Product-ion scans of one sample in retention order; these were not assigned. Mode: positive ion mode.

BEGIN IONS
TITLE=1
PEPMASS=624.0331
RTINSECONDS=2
393.9690 4
455.9871 3
475.9923 3
477.9897 5
540.0042 15
558.0157 5
622.0284 100
END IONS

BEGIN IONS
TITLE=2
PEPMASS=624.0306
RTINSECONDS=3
393.9695 4
477.9872 6
540.0074 11
558.0154 4
622.0283 100
END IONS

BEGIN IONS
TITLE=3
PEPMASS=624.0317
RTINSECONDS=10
415.9742 3
475.9921 4
477.9869 7
540.0065 17
558.0150 4
622.0288 100
END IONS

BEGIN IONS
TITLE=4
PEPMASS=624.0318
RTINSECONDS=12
455.9883 4
477.9890 5
540.0058 15
558.0152 6
622.0286 100
END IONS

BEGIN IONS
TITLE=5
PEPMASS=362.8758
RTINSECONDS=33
110.0704 100
112.0873 49
115.0851 38
129.1023 78
130.0480 42
130.0876 56
136.0595 39
136.0767 47
140.0793 76
147.1098 65
157.0997 42
167.1179 47
175.0920 42
175.1173 76
181.0577 43
183.1498 45
187.1439 71
211.1057 44
211.1419 42
212.1367 52
215.1395 48
223.1546 39
235.0836 55
258.1433 46
272.1455 45
320.1288 41
323.1714 45
343.1746 46
END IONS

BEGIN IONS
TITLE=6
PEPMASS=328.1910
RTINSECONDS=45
120.0462 18
120.0783 19
125.0704 38
129.1014 56
130.0874 47
136.0780 21
147.1117 41
155.0833 31
157.0963 29
166.0899 21
167.0823 25
175.1193 24
183.1506 39
185.0941 19
193.1333 69
195.0768 33
195.1471 20
211.1477 18
216.1352 17
220.1407 24
221.1306 65
234.1433 100
235.1496 41
263.1386 40
265.1557 21
266.1430 17
291.1333 36
292.1349 17
END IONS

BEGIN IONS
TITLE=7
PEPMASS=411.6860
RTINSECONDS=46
104.0536 28
112.0369 30
115.0489 27
115.0852 28
120.0795 70
129.1014 38
130.0852 80
136.0735 39
139.0544 26
141.1016 34
147.0747 29
147.1112 73
154.0926 42
157.0595 100
167.0801 63
175.0708 54
181.0540 24
186.1194 33
187.1025 36
189.0844 26
203.0661 29
215.1363 51
217.1178 33
233.0925 53
245.0754 40
246.0881 41
340.0976 27
357.1266 30
END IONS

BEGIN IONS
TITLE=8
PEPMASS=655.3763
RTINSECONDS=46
129.1034 12
130.0878 11
136.0682 12
147.1155 23
175.1187 11
184.1049 19
185.0885 15
195.0753 15
212.1019 25
224.1432 11
234.1438 27
240.1278 14
266.1514 17
307.1707 35
308.1591 38
309.1689 13
313.1889 11
325.1850 50
326.1851 15
331.1971 94
415.0411 11
444.2803 20
541.3354 19
600.2006 12
637.3550 20
652.3079 11
653.2879 19
655.3734 100
END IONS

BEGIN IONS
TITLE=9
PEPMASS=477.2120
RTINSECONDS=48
102.0535 18
104.0532 15
116.0684 13
129.1008 14
130.0860 17
136.0759 22
137.0465 13
146.0626 15
156.0784 16
158.0912 19
172.0684 13
174.0585 24
175.1179 56
185.0938 16
188.0752 12
189.0852 14
201.1224 20
202.0933 13
212.1018 17
215.1399 13
227.1033 26
247.1261 14
257.1610 13
269.1222 13
273.1312 14
287.1323 27
429.2059 12
477.2111 100
END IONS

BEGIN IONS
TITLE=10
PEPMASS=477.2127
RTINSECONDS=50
98.0566 29
102.0571 31
110.0698 35
116.0697 46
129.1004 34
136.0771 36
141.0681 28
155.0812 32
160.0726 25
171.1482 31
173.1294 28
174.0559 27
175.1179 76
183.1111 37
199.1075 25
201.1240 49
215.1121 26
234.1285 25
237.1199 36
238.0858 29
244.0701 26
244.0920 27
249.1024 26
254.1022 25
269.1263 44
361.1935 29
475.2710 28
477.2111 100
END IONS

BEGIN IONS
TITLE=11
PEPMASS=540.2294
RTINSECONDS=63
136.0751 100
137.0771 9
139.0498 9
143.1145 9
159.0908 8
166.0856 8
172.0671 7
175.0685 10
175.1081 14
185.0532 13
185.1659 9
187.1051 7
199.1076 12
203.0696 10
211.1486 8
213.1270 7
215.1283 11
223.1079 14
226.1490 8
260.1965 8
298.1394 8
324.1613 8
338.1431 7
348.1178 19
366.1271 22
504.2655 7
538.1815 7
538.2881 8
END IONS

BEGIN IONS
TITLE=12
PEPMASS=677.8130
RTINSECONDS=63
129.1000 13
136.0746 100
156.0878 13
157.0971 13
175.1186 19
223.1087 22
229.1197 14
235.1093 17
240.1270 14
248.1569 25
258.1081 13
263.1365 15
303.0945 14
338.1368 19
348.1140 22
366.1293 22
390.2433 15
428.2535 14
446.2271 18
446.2556 20
455.1926 18
483.1773 14
487.1445 15
495.2508 15
495.7367 15
576.7855 13
577.2889 13
677.8129 36
END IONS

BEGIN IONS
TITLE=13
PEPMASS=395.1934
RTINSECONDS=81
104.0580 18
110.0712 18
114.0664 13
120.0807 100
121.0634 16
121.0831 31
129.1035 25
130.0837 16
131.0815 12
136.0749 38
147.1135 22
149.0574 12
153.0634 14
157.0944 13
158.0925 13
159.0889 13
175.1160 19
187.1077 13
203.1148 20
204.0644 12
217.0797 22
221.0668 12
221.0971 15
237.1233 15
238.1190 12
260.1392 13
298.1004 21
311.1848 12
END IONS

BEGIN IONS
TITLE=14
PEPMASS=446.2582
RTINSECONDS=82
102.0541 44
120.0803 46
129.1003 57
136.0740 33
147.0732 39
155.0791 38
157.1333 31
158.0934 41
167.0779 34
187.1434 41
195.0787 50
199.1028 33
201.0934 42
201.1249 41
203.1218 37
215.1379 36
217.1172 100
218.0912 32
226.1161 33
228.0983 34
231.1273 36
235.1136 38
246.1426 31
258.1392 40
324.1887 32
373.1613 35
387.1725 31
444.1840 70
END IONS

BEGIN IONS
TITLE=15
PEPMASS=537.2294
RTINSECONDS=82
120.0807 100
129.1006 11
134.0446 13
141.0665 12
177.1035 26
191.0660 21
191.1168 16
199.0732 18
201.1277 11
206.1024 15
219.1130 20
220.1128 14
231.1132 11
245.0853 12
248.1418 13
257.1201 19
257.1592 17
262.1019 19
276.1332 61
277.1393 17
283.1320 13
295.1092 11
319.1774 19
333.1719 13
359.1645 13
376.1974 13
436.2244 12
535.2959 16
END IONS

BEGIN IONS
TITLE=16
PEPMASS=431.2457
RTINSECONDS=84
102.0518 18
110.0717 17
129.1020 19
136.0626 21
143.1128 18
155.0808 29
159.0740 23
173.0920 17
175.1172 18
183.1068 15
183.1423 15
185.0931 33
185.1268 14
185.1627 54
186.1236 15
187.1434 21
189.0876 14
200.1375 19
201.0846 47
213.1563 17
214.1144 18
215.1375 100
216.1420 27
219.0914 19
229.1545 16
242.0799 14
245.0928 16
271.0856 18
END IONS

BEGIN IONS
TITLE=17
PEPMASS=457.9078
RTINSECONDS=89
110.0712 40
112.0768 39
120.0809 47
129.1013 71
130.0861 80
136.0776 60
140.0699 63
147.1110 67
155.0814 37
157.0991 62
159.0750 33
169.1351 59
173.1298 48
181.0993 33
183.1478 53
195.0774 71
203.1011 77
216.1335 43
217.0741 40
226.1188 39
230.1124 44
234.1437 100
241.0828 36
243.1352 42
244.1247 35
297.0227 38
323.1350 33
331.1987 69
END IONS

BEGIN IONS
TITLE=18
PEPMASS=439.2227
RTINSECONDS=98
110.0713 100
111.0745 21
113.1044 21
120.0827 52
129.0980 23
136.0749 47
143.1166 36
147.1125 20
156.0772 23
159.0773 20
162.0992 31
175.1168 28
185.0889 21
195.0765 22
204.1339 24
213.0824 24
215.1366 45
227.1043 25
231.1122 19
232.1113 25
234.9676 20
239.1138 24
247.1161 21
259.1119 24
295.1014 19
354.1696 21
378.1382 35
424.1511 27
END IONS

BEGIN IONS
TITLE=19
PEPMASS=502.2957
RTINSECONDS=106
110.0737 14
112.0917 12
114.0539 12
116.0705 11
130.0502 21
147.1055 12
158.0919 23
162.0526 21
173.0878 15
175.1165 32
176.1208 13
186.0785 12
187.1434 27
197.1283 12
200.1386 14
213.1002 13
215.1030 22
217.0796 18
242.1110 15
271.1695 16
274.1356 13
288.1132 12
296.1263 12
317.0415 11
353.1319 19
386.1216 12
500.3429 14
502.2977 100
END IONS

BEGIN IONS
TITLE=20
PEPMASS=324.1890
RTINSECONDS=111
110.0702 34
116.0715 33
120.0807 46
131.0876 23
136.0735 22
140.0708 19
147.1208 17
148.1156 20
162.0522 19
175.1191 31
178.1718 16
185.0951 15
195.0842 16
201.1234 16
208.1115 15
217.0462 16
233.0422 15
235.9907 22
238.0927 18
257.1511 16
280.1640 15
285.2725 20
287.1464 17
301.0933 14
303.1395 15
305.1909 18
322.1772 17
324.1896 100
END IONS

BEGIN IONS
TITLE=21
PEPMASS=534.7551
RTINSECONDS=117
116.0784 28
120.0784 100
122.0661 26
130.0900 30
136.0798 29
147.0758 27
155.0773 23
156.0752 26
167.0847 27
175.1189 22
183.1498 28
188.1119 30
191.0907 24
205.0963 23
215.1074 25
215.1401 25
219.1151 22
221.1023 23
229.1272 24
239.1101 22
256.1096 22
260.1962 22
273.1696 26
312.1346 24
337.1657 22
456.1699 26
532.2836 51
533.2274 22
END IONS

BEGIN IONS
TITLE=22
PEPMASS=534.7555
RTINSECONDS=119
120.0818 100
129.0995 18
136.0789 18
147.0725 28
175.1197 32
176.0723 16
201.0871 21
202.0813 18
207.1113 28
210.1153 26
227.9973 16
257.1626 17
260.1065 19
282.1455 21
283.1304 17
324.7491 17
334.1366 18
342.1195 18
354.1709 21
369.1487 22
375.2019 20
408.1150 23
441.2127 17
456.1965 17
469.2191 17
475.2012 18
475.2618 16
532.2926 20
END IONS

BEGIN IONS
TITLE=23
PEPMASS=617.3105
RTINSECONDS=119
102.0571 23
114.0541 26
129.1027 36
147.1109 28
198.1147 15
201.1266 14
213.1292 18
217.0822 16
227.0655 25
243.0968 19
245.0766 17
260.1985 48
267.1053 15
293.0988 19
325.1857 20
339.2242 14
352.1265 20
358.1216 35
375.2263 14
408.9920 15
411.1286 18
413.1845 15
415.9827 14
453.1518 15
457.1790 17
471.2242 15
477.9788 14
617.3174 100
END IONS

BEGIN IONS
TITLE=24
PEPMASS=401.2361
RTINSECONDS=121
100.0738 17
110.0720 20
114.0667 14
129.1006 27
136.0792 15
143.1159 15
145.0991 26
156.0749 15
157.1327 15
159.0894 17
162.0541 15
169.1320 18
171.1123 20
173.0882 22
173.1263 46
181.0605 14
184.0732 14
185.1290 20
187.1066 49
201.1247 24
203.1371 19
210.0832 15
215.1423 25
227.1035 16
229.1535 100
230.1565 29
346.1061 14
354.1981 44
END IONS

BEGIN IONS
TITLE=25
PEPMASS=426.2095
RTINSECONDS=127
120.0766 23
129.1009 60
130.0885 21
136.0758 58
147.1128 43
154.0473 20
157.0596 32
167.1221 18
169.1306 17
174.0869 20
175.1225 32
181.0599 25
182.0419 17
183.1135 18
213.0896 22
215.1391 17
217.0811 43
217.1173 37
226.1512 23
237.1223 56
244.1641 100
245.0783 38
245.1674 24
257.1331 18
308.1252 17
318.1408 18
328.1175 20
343.2294 18
END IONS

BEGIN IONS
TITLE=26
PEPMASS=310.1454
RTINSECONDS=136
100.0211 28
105.0016 14
112.0867 9
114.0631 8
120.0821 12
130.0862 12
132.0797 16
136.0727 9
139.0879 10
139.1184 8
141.0681 9
146.0265 100
147.0281 12
154.0528 13
158.0573 8
158.0875 8
159.0921 9
173.1272 14
175.1163 20
176.0724 22
241.0715 8
244.1045 7
244.1902 7
249.1633 9
263.1347 8
264.1051 8
288.2116 7
310.1473 39
END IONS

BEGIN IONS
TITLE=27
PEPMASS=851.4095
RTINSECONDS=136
132.1027 16
171.1409 17
213.9903 12
226.1524 12
231.1685 38
237.1245 17
244.1634 60
245.0759 15
245.1682 16
246.0809 14
302.1371 13
329.1111 23
343.2207 16
346.1239 65
373.1643 13
446.7244 13
447.2462 12
455.1259 12
481.1768 15
481.2399 20
491.1705 38
509.1869 28
558.5541 15
580.2501 20
609.2518 15
622.0273 14
776.3249 13
851.4146 100
END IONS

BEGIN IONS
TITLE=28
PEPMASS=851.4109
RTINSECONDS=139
129.1056 34
132.1033 42
204.0858 20
230.0405 31
231.1709 41
244.1638 77
245.0778 28
263.1421 21
328.1140 68
343.2339 58
346.1225 48
366.1463 23
445.1874 31
446.1566 34
465.1679 26
477.7111 20
481.0970 21
481.1937 34
491.1775 82
492.4297 22
509.1874 30
510.1860 24
542.3843 20
608.2629 24
767.5716 20
835.1865 21
848.4039 21
851.4170 100
END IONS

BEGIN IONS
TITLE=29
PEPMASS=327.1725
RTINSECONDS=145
103.0507 15
110.0711 15
120.0807 100
121.0860 14
129.0637 18
129.1005 76
130.0636 23
136.0749 28
139.0879 20
147.1129 18
155.0832 12
158.0883 16
169.0936 21
173.0661 16
173.0921 22
175.1170 41
177.0300 13
183.1493 21
191.0818 13
197.1281 16
215.1367 18
217.1273 14
225.1723 17
231.0390 19
240.1351 15
255.0853 14
258.1474 13
262.1362 14
END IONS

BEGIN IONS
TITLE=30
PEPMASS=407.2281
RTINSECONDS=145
110.0688 21
120.0799 100
121.0867 30
129.0606 27
129.1018 66
130.0520 84
136.0767 46
147.0765 40
155.1177 27
158.0905 33
159.0896 43
164.1050 24
175.1194 35
184.0762 24
196.1276 40
198.1315 25
212.1289 23
214.1008 23
221.0936 23
226.1081 24
230.1389 56
233.1647 49
240.1401 25
260.1600 43
320.1561 23
323.1988 42
339.2218 21
364.2091 22
END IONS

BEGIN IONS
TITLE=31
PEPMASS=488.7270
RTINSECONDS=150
103.0543 4
115.0862 4
120.0807 100
121.0832 7
129.0671 4
129.1021 5
140.0794 4
158.0915 6
173.0556 3
175.1192 12
177.1013 15
191.1170 7
205.0959 5
212.1398 4
215.1405 5
231.0591 4
244.0919 6
255.1443 34
256.1447 5
272.1710 12
276.1324 9
288.0827 10
326.1852 3
343.2064 22
344.2115 3
359.1179 5
360.1136 4
458.2346 12
END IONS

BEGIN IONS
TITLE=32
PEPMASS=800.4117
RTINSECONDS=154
141.1024 20
200.1398 17
203.1004 15
217.1179 24
226.1211 26
297.1523 70
298.1542 34
300.1569 22
325.1785 17
326.1852 17
367.1818 16
368.2282 21
396.2243 96
397.2259 16
412.2178 19
467.2271 22
483.2583 36
513.2726 22
548.2841 35
549.2957 19
556.3036 22
566.2955 70
567.2955 25
584.3062 65
585.3005 17
603.3059 16
746.3861 18
800.4122 100
END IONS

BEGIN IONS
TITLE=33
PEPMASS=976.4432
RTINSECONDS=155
112.0950 7
155.0825 5
175.1162 5
185.0999 6
212.0934 5
228.1298 5
230.0245 5
276.1475 8
343.2090 16
344.2096 5
357.1769 6
427.2432 5
458.2394 13
500.1047 5
558.2067 5
571.5834 5
581.7776 5
602.3043 5
678.6832 5
766.2001 5
775.2614 6
785.2791 5
835.5901 5
850.3071 5
850.4638 5
956.6833 7
973.4714 5
976.4420 100
END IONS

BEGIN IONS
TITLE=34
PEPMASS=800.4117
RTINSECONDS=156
101.0704 17
110.0688 16
126.0577 12
204.0888 15
212.1021 15
217.1186 41
218.1275 12
226.1174 40
297.1554 40
325.1859 19
326.1907 13
368.2322 25
394.2106 16
396.2255 59
397.2238 17
405.1863 13
430.2332 14
451.2003 12
465.2466 18
483.2530 33
495.2466 15
496.2113 12
548.2843 16
566.2927 58
567.2895 20
584.2994 49
585.3058 20
800.4158 100
END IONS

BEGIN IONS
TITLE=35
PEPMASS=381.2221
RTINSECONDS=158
110.0722 35
120.0794 19
126.0547 19
128.1085 21
129.1024 50
130.0864 39
136.0759 43
143.1199 14
145.0971 18
147.1140 55
155.0802 48
157.1337 18
165.0555 14
171.0753 18
173.1275 100
175.1188 21
182.0781 18
183.1156 16
185.1244 15
197.1279 18
201.1234 36
215.1380 16
217.0816 32
230.1466 14
248.1581 48
270.1033 26
288.1178 34
330.1668 18
END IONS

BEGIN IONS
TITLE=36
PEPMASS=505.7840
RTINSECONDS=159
110.0729 54
129.1017 66
136.0760 55
141.1015 67
143.1158 51
147.1102 47
155.0816 100
157.0955 67
167.0819 56
169.0964 59
171.0756 44
173.1286 44
185.0911 98
201.1202 53
212.1023 50
226.1173 76
257.1581 43
258.1432 77
275.1754 65
280.1651 93
283.1409 73
295.1389 78
298.1775 57
315.1996 66
340.1619 46
426.2346 55
427.7397 76
456.2492 46
END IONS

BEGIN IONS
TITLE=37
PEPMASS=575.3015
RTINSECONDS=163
129.1023 8
147.1140 10
157.0616 6
171.0776 9
185.1643 100
186.1663 10
187.1066 13
189.0862 17
199.0687 6
201.1225 6
213.1583 26
214.1628 7
217.0810 25
234.1438 24
235.1438 6
268.0932 6
272.0884 10
290.0982 15
302.1354 6
333.2107 17
361.1733 8
373.1336 6
389.1689 8
401.1271 7
432.2804 7
488.1613 12
489.1628 6
506.1699 15
END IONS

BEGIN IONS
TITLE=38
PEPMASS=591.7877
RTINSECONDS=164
110.0716 100
120.0814 21
129.0664 17
129.1024 18
155.0816 16
156.0764 32
159.0738 14
173.0930 60
181.0560 17
183.0730 15
186.0848 16
186.1220 17
187.0667 17
199.0704 25
201.0875 21
201.1231 17
209.1220 15
270.1058 16
285.1345 16
288.1183 20
303.1413 83
340.1511 19
397.1810 25
407.1816 18
425.1768 20
444.1969 24
450.1805 15
590.2584 73
END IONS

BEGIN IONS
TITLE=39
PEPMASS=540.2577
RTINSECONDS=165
110.0713 54
112.0880 32
120.0777 45
129.1013 78
136.0755 100
137.0751 31
166.0489 59
167.0873 34
175.1173 72
183.0774 47
186.0831 36
187.1084 61
187.1461 36
200.1019 88
201.1242 30
202.0823 34
207.1054 38
217.1171 31
226.1224 29
243.0889 33
247.1067 48
272.1283 39
273.1291 33
288.2004 28
360.1991 59
377.1374 37
408.1398 47
473.2838 65
END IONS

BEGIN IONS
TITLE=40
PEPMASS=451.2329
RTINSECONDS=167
102.0521 53
110.0725 58
115.0867 41
116.0690 40
120.0799 88
129.1027 81
136.0744 79
140.0700 38
141.0649 36
147.1119 45
155.0784 42
159.0762 43
169.1318 34
173.1279 65
175.1187 50
187.0674 52
187.1073 78
189.0847 40
201.1225 65
203.1034 100
215.1360 35
217.1319 42
229.1176 40
231.1063 38
244.1636 77
301.1821 69
356.1653 37
388.2187 41
END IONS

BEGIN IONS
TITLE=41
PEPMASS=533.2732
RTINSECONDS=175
104.0533 8
120.0798 8
129.1040 6
155.0808 7
156.0276 7
158.0988 27
171.0769 6
173.0566 13
183.1133 8
187.1069 8
190.0807 21
200.1361 6
201.1241 7
203.1203 100
204.1229 12
205.1190 7
211.1079 6
213.1579 6
228.1333 17
230.1336 6
231.1155 55
232.1195 7
244.1686 6
258.1434 7
286.1409 12
303.1644 11
327.2015 6
344.1980 7
END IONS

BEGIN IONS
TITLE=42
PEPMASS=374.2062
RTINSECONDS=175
110.0696 46
120.0799 18
129.1024 100
130.0864 27
136.0750 46
143.1176 32
147.1127 29
157.0991 16
159.0890 18
162.0762 24
167.0800 16
171.1100 19
173.1273 42
175.1183 16
185.0906 15
185.1635 17
186.1228 24
199.1037 23
201.1238 25
211.1410 16
213.0877 17
235.1188 15
243.0864 50
244.1638 29
253.0881 17
276.1533 14
286.1311 16
345.2151 37
END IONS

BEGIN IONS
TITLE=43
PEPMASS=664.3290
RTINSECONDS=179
136.0759 56
137.0816 16
173.1250 14
183.1117 16
187.1072 100
188.1119 26
197.1035 15
201.1248 27
207.1183 13
223.1048 20
233.0909 29
250.1201 13
255.1499 14
267.0988 17
278.1139 21
279.1115 16
283.1391 14
284.1248 18
301.1498 36
302.1512 14
317.1151 17
346.1765 30
349.1552 13
365.1458 15
433.2114 15
443.2036 14
461.2187 16
478.2255 38
END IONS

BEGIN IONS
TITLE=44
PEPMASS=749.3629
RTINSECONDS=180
157.0932 18
183.1105 17
185.0886 20
189.0858 19
200.1376 46
203.1022 19
211.1105 20
212.1086 24
216.0973 25
228.1347 100
242.1517 17
309.1118 17
326.1386 20
327.1315 26
343.1596 25
387.1613 25
430.1927 20
495.2093 17
513.2311 17
614.2843 30
615.2752 17
632.2886 18
713.3454 21
731.3405 17
746.8636 19
747.3624 20
747.3953 23
749.3583 37
END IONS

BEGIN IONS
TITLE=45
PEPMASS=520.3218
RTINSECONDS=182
101.0715 44
110.0707 85
120.0813 77
129.0649 37
129.1034 80
136.0729 100
143.1194 58
156.0807 41
162.0926 39
173.0908 38
173.1263 35
175.1185 53
177.1008 65
181.0615 39
183.1112 38
186.0902 46
189.0885 42
195.0794 39
197.1267 40
200.1355 37
201.0882 49
201.1242 43
208.1048 39
213.0862 43
217.0848 38
235.1066 40
282.1104 35
346.1320 35
END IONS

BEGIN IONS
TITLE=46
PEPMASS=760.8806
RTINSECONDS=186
141.1014 20
169.0969 55
195.0759 13
199.0716 14
207.0646 26
213.0871 23
240.1332 54
241.0824 26
258.1463 11
276.1566 11
298.1373 11
316.1111 18
324.1169 12
337.1839 16
342.1283 100
343.1295 25
360.1403 32
413.1672 84
414.1686 14
426.2299 15
431.1742 22
432.1792 16
444.2438 44
479.2545 20
545.7968 13
612.3336 39
613.3370 16
647.3451 11
END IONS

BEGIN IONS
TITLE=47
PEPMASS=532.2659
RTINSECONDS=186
101.0721 61
102.0547 84
110.0702 77
120.0806 86
129.1032 72
136.0751 100
141.1029 50
147.1104 75
155.0441 74
157.0952 67
172.0730 82
175.1191 94
185.0935 56
185.1290 56
187.1054 58
195.0773 68
195.1125 54
203.1166 54
211.1085 50
213.0847 53
215.1426 49
231.0983 66
244.1653 69
245.0775 81
284.0896 54
301.1148 52
342.1785 59
359.2032 57
END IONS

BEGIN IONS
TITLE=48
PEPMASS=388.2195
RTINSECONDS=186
110.0713 32
120.0800 59
129.1022 44
130.0867 37
136.0751 27
143.1169 14
147.1126 50
149.0728 18
155.0802 17
157.0971 17
157.1324 60
159.0750 15
169.0970 25
173.1281 29
175.1184 22
197.1300 36
199.1076 74
200.1401 13
218.1484 57
227.1024 100
228.1061 14
243.1357 13
249.1239 34
259.1125 15
260.1093 13
296.1611 23
365.2170 24
374.1714 23
END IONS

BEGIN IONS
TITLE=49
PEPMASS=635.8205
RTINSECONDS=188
101.0726 14
120.0808 17
129.1020 21
130.0840 16
141.0664 17
147.1126 43
172.0717 18
173.1264 12
175.0874 23
186.0874 19
190.0884 14
201.1213 17
216.0981 18
217.0831 14
235.1073 100
236.1073 35
243.1089 13
260.1955 34
263.1014 27
295.1063 14
326.1669 25
327.1744 13
333.1753 16
375.2244 15
407.1791 14
444.2114 22
574.3259 17
585.3547 27
END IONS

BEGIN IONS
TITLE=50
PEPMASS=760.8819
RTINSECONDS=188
129.1004 37
141.0990 29
169.0990 53
195.0799 29
207.0631 56
213.0828 54
215.1379 90
240.1328 100
241.0836 43
324.1175 34
342.1281 100
343.1278 47
344.1525 30
360.1330 50
372.1875 31
385.1732 29
398.1299 30
408.2202 43
413.1656 100
431.1743 45
444.2455 34
471.1825 43
545.8061 34
546.3083 35
547.1755 39
612.3337 77
683.3654 30
758.4435 41
END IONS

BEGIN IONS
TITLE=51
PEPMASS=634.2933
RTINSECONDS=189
120.0800 21
129.1026 8
130.0657 5
147.1132 5
172.0618 7
175.0853 10
189.0862 5
190.0849 9
204.1335 17
216.0966 9
217.0853 11
218.0818 4
235.1073 100
236.1093 12
242.1490 4
259.0932 5
263.1021 17
301.1042 6
315.1663 9
331.1235 4
333.1770 8
364.1502 4
414.1612 4
432.1679 4
443.2229 6
444.2061 11
461.2355 10
574.3195 8
END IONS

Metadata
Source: Mus musculus
Acquired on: maXis
Preparation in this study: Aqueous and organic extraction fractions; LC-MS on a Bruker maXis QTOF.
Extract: aqueous
Title: Mouse dataset
Tags: Mouse
MassIVE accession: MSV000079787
